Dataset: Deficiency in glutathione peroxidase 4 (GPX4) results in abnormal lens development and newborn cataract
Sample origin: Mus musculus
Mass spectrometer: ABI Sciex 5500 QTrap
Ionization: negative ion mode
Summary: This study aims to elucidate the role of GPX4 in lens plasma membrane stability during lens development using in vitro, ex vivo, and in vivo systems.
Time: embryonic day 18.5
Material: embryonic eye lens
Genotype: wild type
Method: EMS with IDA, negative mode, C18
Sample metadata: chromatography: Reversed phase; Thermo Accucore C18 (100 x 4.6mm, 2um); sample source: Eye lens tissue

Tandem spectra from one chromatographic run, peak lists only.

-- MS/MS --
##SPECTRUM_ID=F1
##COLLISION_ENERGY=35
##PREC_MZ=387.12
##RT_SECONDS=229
Peak m/z	Relative
168.46	13
196.61	26
213.21	23
213.72	11
216.42	40
218.37	15
222.35	32
222.97	12
236.81	7
238.39	27
242.36	18
244.30	10
254.42	16
258.31	16
262.29	17
264.16	10
267.03	9
280.51	19
281.28	7
282.44	39
284.31	10
286.46	10
298.31	24
300.26	15
302.34	49
306.43	62
318.35	26
322.48	29
326.43	64
328.42	13
340.74	11
342.31	11
346.42	62
358.67	8
366.39	100
368.46	24

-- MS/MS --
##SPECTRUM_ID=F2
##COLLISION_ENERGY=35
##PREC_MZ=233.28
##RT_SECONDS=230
Peak m/z	Relative
166.33	12
168.21	5
186.43	31
196.12	8
204.38	21
212.27	16
214.35	100
215.36	27
233.41	55

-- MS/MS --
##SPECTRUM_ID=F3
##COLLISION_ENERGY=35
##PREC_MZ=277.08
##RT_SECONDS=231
Peak m/z	Relative
132.30	10
134.63	6
164.42	10
173.18	5
178.08	7
180.05	2
186.90	2
188.55	7
190.58	8
192.34	100
196.35	18
204.25	8
204.96	5
208.55	22
212.34	23
212.97	3
213.65	13
214.78	3
216.37	13
228.45	9
232.20	8
232.69	24
236.34	44
248.95	2
256.47	35
258.84	3

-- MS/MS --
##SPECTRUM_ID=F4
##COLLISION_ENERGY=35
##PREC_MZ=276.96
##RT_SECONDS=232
Peak m/z	Relative
130.23	3
142.11	7
146.25	8
164.17	12
176.50	4
178.64	8
184.09	6
191.67	3
192.53	100
194.16	23
202.53	9
204.69	13
208.32	15
210.53	8
212.19	12
213.65	19
216.00	7
228.34	21
232.56	8
232.92	3
236.40	18
256.26	69
258.57	6
277.20	29

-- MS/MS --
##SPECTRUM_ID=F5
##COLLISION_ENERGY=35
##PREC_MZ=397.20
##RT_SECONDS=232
Peak m/z	Relative
130.18	6
170.09	3
180.15	3
182.34	8
185.46	6
192.25	15
196.44	12
220.56	9
226.25	6
230.34	6
250.25	3
252.21	12
256.33	16
258.12	4
268.53	6
272.49	23
274.49	13
289.96	7
292.33	24
296.28	6
306.38	5
308.21	4
312.09	9
312.54	9
314.51	30
316.28	40
318.29	6
328.36	12
329.86	7
332.51	11
336.41	44
348.55	18
356.42	100
358.37	6
376.41	56
378.31	25

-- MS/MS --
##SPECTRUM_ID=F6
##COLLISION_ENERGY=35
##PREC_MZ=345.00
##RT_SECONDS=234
Peak m/z	Relative
132.06	3
164.16	4
171.47	76
172.16	14
196.32	27
196.82	3
210.76	3
212.27	11
214.24	6
216.48	11
220.38	16
232.22	3
234.26	5
238.42	78
240.14	4
256.44	8
260.39	11
264.50	14
278.22	3
280.26	7
284.40	29
296.17	3
298.42	54
300.46	11
304.50	100
305.64	10
316.46	22
324.43	73
326.41	15

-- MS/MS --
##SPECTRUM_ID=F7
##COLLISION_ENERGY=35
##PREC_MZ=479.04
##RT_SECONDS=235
Peak m/z	Relative
253.55	18
274.70	16
288.37	16
302.41	30
306.32	23
310.38	24
312.45	20
314.50	78
316.45	21
322.59	41
330.51	26
332.51	26
334.45	74
336.22	47
342.56	21
346.46	18
350.58	21
352.32	31
354.49	58
356.42	39
358.29	40
370.40	17
372.38	17
372.81	15
374.48	26
376.41	13
378.46	28
390.47	20
392.52	21
394.38	21
398.48	88
418.35	85
438.37	100
440.51	34
458.42	51
460.50	19

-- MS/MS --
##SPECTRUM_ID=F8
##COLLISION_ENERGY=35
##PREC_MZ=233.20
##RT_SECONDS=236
Peak m/z	Relative
116.26	9
164.38	9
166.60	18
186.40	26
212.41	13
214.29	100

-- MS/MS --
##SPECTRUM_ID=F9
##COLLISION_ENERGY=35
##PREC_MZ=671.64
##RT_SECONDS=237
Peak m/z	Relative
302.44	13
315.60	17
323.28	11
324.55	38
326.47	31
334.68	17
345.12	20
348.43	11
372.69	14
374.49	21
385.64	13
395.52	29
398.23	13
417.34	13
430.61	12
435.58	11
436.36	31
438.45	37
439.37	12
441.50	16
451.41	12
459.52	17
466.60	20
467.40	15
484.60	13
493.50	23
516.54	17
551.58	32
561.56	13
591.55	12
607.54	24
611.56	39
621.57	34
631.65	16
653.64	30
671.63	100

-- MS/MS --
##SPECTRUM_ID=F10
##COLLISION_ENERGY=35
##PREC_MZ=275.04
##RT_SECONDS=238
Peak m/z	Relative
104.06	4
115.80	7
120.26	18
140.31	7
141.14	8
159.28	5
160.23	8
166.71	5
170.20	29
176.22	4
181.95	4
186.43	16
190.46	21
198.39	7
206.30	7
208.60	14
210.38	10
211.20	3
214.36	20
226.55	19
230.24	14
230.85	4
232.26	6
234.17	39
236.16	3
254.35	100
256.22	15

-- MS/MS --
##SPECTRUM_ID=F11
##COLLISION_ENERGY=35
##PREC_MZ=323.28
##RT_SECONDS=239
Peak m/z	Relative
164.18	3
167.88	13
178.19	12
192.29	16
193.26	9
196.65	8
198.59	50
199.24	10
210.45	16
214.10	5
216.35	16
218.45	48
222.06	9
232.85	3
234.32	8
242.41	23
244.08	4
254.29	15
258.02	2
258.54	18
262.47	8
276.36	9
278.49	8
282.38	55
294.25	10
302.44	100

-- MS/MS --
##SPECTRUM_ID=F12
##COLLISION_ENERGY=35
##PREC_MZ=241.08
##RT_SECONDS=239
Peak m/z	Relative
116.27	58
130.32	15
131.01	3
132.41	100
136.19	19
148.80	15
150.19	24
154.33	43
154.90	12
156.25	23
156.91	6
169.11	3
172.22	4
176.14	9
182.45	14
183.12	4
192.36	19
193.07	11
194.27	13
196.48	77
197.08	8
197.83	9
198.96	5
212.41	15
220.31	88
221.28	2
222.50	22
241.46	21

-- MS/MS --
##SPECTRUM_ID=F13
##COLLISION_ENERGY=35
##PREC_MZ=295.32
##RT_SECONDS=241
Peak m/z	Relative
170.43	12
178.51	20
182.52	18
212.17	15
237.27	100
254.29	54
266.30	25
274.48	45
276.59	52

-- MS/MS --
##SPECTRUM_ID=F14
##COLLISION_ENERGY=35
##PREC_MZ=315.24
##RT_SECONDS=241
Peak m/z	Relative
166.25	14
170.40	13
182.60	24
186.55	29
190.83	15
194.20	2
206.39	20
210.47	23
212.28	18
212.98	10
226.51	12
228.29	11
234.34	28
246.31	13
248.23	4
250.76	6
254.11	15
254.91	12
260.22	7
265.83	6
266.38	12
268.53	100
270.78	21
274.48	17
294.33	41
295.91	3
296.54	13
315.54	15

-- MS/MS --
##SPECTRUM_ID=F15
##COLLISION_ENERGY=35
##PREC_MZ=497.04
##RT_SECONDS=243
Peak m/z	Relative
298.30	20
300.30	26
302.48	11
304.39	19
306.46	19
308.41	15
312.38	77
326.47	11
328.35	24
330.68	29
332.45	100
336.26	17
340.32	13
342.46	11
344.38	11
346.44	18
348.41	16
352.40	46
354.16	11
356.46	51
358.49	14
368.52	20
370.46	26
372.47	64
374.46	22
376.39	14
388.49	19
390.50	16
392.47	35
396.35	55
416.41	83
428.43	20
436.37	39
456.43	67
460.92	11
476.44	86

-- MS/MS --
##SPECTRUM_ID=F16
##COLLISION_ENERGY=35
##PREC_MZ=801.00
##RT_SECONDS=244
Peak m/z	Relative
302.11	20
306.60	23
316.56	41
323.55	20
328.68	34
358.71	27
376.38	41
410.40	18
422.41	70
430.23	48
436.48	73
440.13	34
452.33	34
456.45	20
458.16	27
464.42	18
476.59	27
508.61	36
516.41	98
522.72	48
524.50	23
530.50	20
532.32	27
546.56	45
556.59	50
572.66	41
576.59	48
578.34	23
610.74	34
616.63	100
640.56	20
656.62	25
680.50	27
716.74	23
760.68	48
800.85	64

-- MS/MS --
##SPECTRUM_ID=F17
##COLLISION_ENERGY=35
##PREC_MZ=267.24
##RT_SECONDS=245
Peak m/z	Relative
116.30	18
136.95	3
140.13	10
154.32	21
162.56	23
165.19	3
168.23	18
178.33	34
179.17	4
182.29	17
183.12	6
198.23	53
206.51	100
208.10	7
216.46	67
218.36	15
220.66	33
222.47	44
226.31	90
228.47	16
238.36	36
246.33	87
247.20	9

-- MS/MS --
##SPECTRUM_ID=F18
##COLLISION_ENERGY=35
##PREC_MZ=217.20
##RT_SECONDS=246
Peak m/z	Relative
110.22	12
112.06	21
118.16	17
128.31	13
132.47	20
150.15	4
152.38	82
153.36	16
154.60	17
156.40	100
158.43	19
170.50	25
171.33	30
172.20	3
173.12	4
176.45	47
188.28	15
196.42	76
198.61	27
199.42	9

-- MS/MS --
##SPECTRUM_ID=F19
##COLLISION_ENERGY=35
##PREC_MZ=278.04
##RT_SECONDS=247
Peak m/z	Relative
109.34	9
122.18	8
123.35	20
136.51	5
143.28	6
160.23	5
165.30	12
172.15	8
184.29	6
187.44	6
189.40	51
193.20	30
197.29	9
211.39	5
213.46	7
219.27	2
233.47	59
235.80	21
236.79	5
237.44	13
257.26	100
259.28	15

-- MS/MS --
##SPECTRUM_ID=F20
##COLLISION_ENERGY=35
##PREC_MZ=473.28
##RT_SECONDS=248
Peak m/z	Relative
392.44	100

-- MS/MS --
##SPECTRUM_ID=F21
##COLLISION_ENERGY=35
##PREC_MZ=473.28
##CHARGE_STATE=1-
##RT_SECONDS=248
Peak m/z	Relative
204.52	50
266.04	11
372.68	13
442.85	15
456.73	100

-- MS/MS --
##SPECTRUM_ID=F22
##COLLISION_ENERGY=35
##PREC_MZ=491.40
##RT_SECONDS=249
Peak m/z	Relative
198.59	27
232.25	19
298.41	38
302.64	19
306.57	100
310.48	29
312.48	28
316.59	23
320.50	30
324.46	30
326.37	63
328.59	26
332.28	21
338.37	34
342.19	24
344.19	15
346.43	67
350.43	44
360.48	37
362.43	44
366.38	56
367.41	40
368.43	19
370.47	72
372.48	44
382.80	22
386.58	43
390.43	80
406.34	15
410.36	84
422.46	17
430.31	76
450.47	79
470.51	98
472.51	27
491.65	17

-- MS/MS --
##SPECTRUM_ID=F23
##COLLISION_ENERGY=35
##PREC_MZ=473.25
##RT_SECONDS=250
Peak m/z	Relative
328.38	100

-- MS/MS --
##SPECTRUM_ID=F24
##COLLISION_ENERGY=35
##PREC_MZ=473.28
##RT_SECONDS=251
Peak m/z	Relative
472.69	100

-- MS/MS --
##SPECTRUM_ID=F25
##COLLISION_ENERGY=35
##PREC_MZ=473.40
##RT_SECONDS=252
Peak m/z	Relative
472.71	100
473.70	2

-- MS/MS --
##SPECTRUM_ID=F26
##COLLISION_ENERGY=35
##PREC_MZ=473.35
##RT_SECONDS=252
Peak m/z	Relative
472.71	100

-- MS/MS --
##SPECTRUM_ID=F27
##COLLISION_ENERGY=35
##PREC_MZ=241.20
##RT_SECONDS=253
Peak m/z	Relative
116.25	27
130.39	16
132.39	100
136.37	18
150.19	17
154.41	34
156.29	23
158.46	47
168.53	16
172.78	14
176.30	21
178.22	6
182.18	6
183.48	10
192.38	47
194.37	11
196.41	97
200.14	21
211.95	14
219.96	5
220.42	95

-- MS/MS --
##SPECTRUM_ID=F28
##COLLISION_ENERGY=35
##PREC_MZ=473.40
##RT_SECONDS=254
Peak m/z	Relative
472.68	100

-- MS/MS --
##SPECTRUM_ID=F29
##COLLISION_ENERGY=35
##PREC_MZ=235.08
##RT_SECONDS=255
Peak m/z	Relative
130.24	15
144.31	4
162.50	5
166.20	39
166.79	30
168.33	7
170.38	13
171.46	13
172.22	3
184.22	3
186.22	6
188.52	9
194.46	59
206.52	24
214.27	100
214.98	9
216.22	30
235.13	11

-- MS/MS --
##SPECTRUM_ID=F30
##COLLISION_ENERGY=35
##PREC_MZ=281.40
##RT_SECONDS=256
Peak m/z	Relative
132.15	6
135.97	12
148.11	5
152.06	9
164.11	47
171.64	18
176.42	18
180.19	12
191.18	50
194.38	25
196.26	15
204.54	35
212.15	12
216.59	38
217.31	26
220.45	100
221.17	9
232.20	12
235.24	17
236.51	22
237.45	23
240.36	83
241.48	19
252.29	7
260.51	84
261.42	26
281.57	53

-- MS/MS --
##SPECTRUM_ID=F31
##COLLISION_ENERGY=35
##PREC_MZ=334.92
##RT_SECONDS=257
Peak m/z	Relative
160.26	7
178.13	3
190.46	8
202.34	9
204.54	8
206.26	3
210.36	26
212.10	8
217.95	3
226.42	17
230.42	17
231.84	4
246.15	10
248.49	7
254.45	13
266.41	31
270.42	19
274.07	7
274.61	13
286.30	4
288.27	4
290.30	3
294.30	26
306.54	22
314.42	100
316.45	18

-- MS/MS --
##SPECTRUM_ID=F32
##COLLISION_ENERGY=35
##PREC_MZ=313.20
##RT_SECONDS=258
Peak m/z	Relative
118.10	6
121.98	15
159.01	5
162.46	13
168.14	47
180.32	15
184.26	12
188.28	20
206.32	20
208.18	22
222.26	10
222.96	6
228.33	47
231.98	9
232.48	26
234.86	3
242.18	3
244.30	16
248.79	12
250.39	13
252.33	21
264.49	21
266.65	22
268.56	21
272.39	100
273.80	10
276.25	15
277.33	19
284.47	13
292.23	59
293.19	5
294.32	29

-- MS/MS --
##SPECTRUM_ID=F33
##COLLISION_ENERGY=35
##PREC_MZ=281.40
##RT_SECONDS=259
Peak m/z	Relative
112.20	22
128.11	27
148.09	45
152.62	19
166.54	5
174.48	10
177.11	27
192.27	14
194.67	8
196.56	7
197.26	30
202.20	33
210.39	8
216.08	17
219.59	7
220.33	20
220.86	40
234.60	14
236.59	24
240.50	43
260.32	77
261.29	51
262.59	29
265.32	25
281.30	100

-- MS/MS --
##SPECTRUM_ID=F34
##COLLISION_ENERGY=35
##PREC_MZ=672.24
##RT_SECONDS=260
Peak m/z	Relative
171.72	49
314.59	18
322.41	16
332.52	33
354.61	19
359.19	13
379.24	34
383.59	15
385.56	18
387.34	16
392.10	19
398.37	25
403.50	18
407.64	22
409.35	15
417.03	37
425.46	27
434.16	22
445.42	15
460.27	64
464.33	22
465.34	15
499.54	15
506.10	36
507.48	54
511.42	16
512.46	24
545.52	15
551.40	18
565.51	18
571.63	22
592.45	21
611.57	33
631.47	31
671.85	100
672.59	21

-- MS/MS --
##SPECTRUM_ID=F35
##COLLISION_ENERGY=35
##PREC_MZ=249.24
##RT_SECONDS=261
Peak m/z	Relative
138.30	12
164.45	44
165.96	18
182.46	14
188.37	38
208.14	4
220.22	10
228.32	100

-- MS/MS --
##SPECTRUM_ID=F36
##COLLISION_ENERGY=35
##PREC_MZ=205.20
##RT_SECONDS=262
Peak m/z	Relative
114.16	15
116.40	39
118.25	7
120.22	41
140.50	30
144.25	29
154.27	4
158.77	20
160.46	11
164.31	100
165.08	8
176.56	10
184.45	55
205.37	11

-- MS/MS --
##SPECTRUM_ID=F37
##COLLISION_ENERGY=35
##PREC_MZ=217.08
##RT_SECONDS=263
Peak m/z	Relative
108.11	4
110.27	28
128.33	13
132.26	57
148.22	18
152.17	78
154.56	13
155.34	17
156.25	46
156.75	30
168.29	13
170.51	23
172.33	11
176.39	31
186.04	3
188.40	25
189.40	11
196.26	100

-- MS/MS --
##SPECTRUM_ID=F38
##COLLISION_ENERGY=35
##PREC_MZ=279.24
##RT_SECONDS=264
Peak m/z	Relative
104.40	15
130.38	11
144.41	16
146.40	26
154.22	14
172.17	5
182.04	9
190.45	11
192.43	34
194.42	35
210.34	52
214.24	52
218.47	26
230.27	59
232.39	100
234.72	13
238.33	60
257.99	5
258.39	71
258.84	12
279.36	16

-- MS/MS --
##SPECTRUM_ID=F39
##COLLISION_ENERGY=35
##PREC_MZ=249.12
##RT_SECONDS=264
Peak m/z	Relative
160.32	9
168.08	26
180.37	23
188.19	24
204.56	42
208.95	5
228.23	100

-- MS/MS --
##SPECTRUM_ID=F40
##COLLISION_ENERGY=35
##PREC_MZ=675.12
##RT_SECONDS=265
Peak m/z	Relative
308.69	22
318.47	29
323.22	24
324.46	27
328.16	35
338.40	29
340.44	24
348.27	30
349.42	27
357.84	36
362.26	34
368.39	33
390.56	30
404.56	23
422.31	26
430.39	66
441.58	24
444.36	30
464.38	30
466.45	54
470.48	70
488.41	69
490.47	53
494.45	26
506.51	23
508.59	51
510.48	44
534.56	29
550.34	23
554.50	41
572.51	32
594.57	45
614.52	100
628.86	23
634.57	51
654.74	92
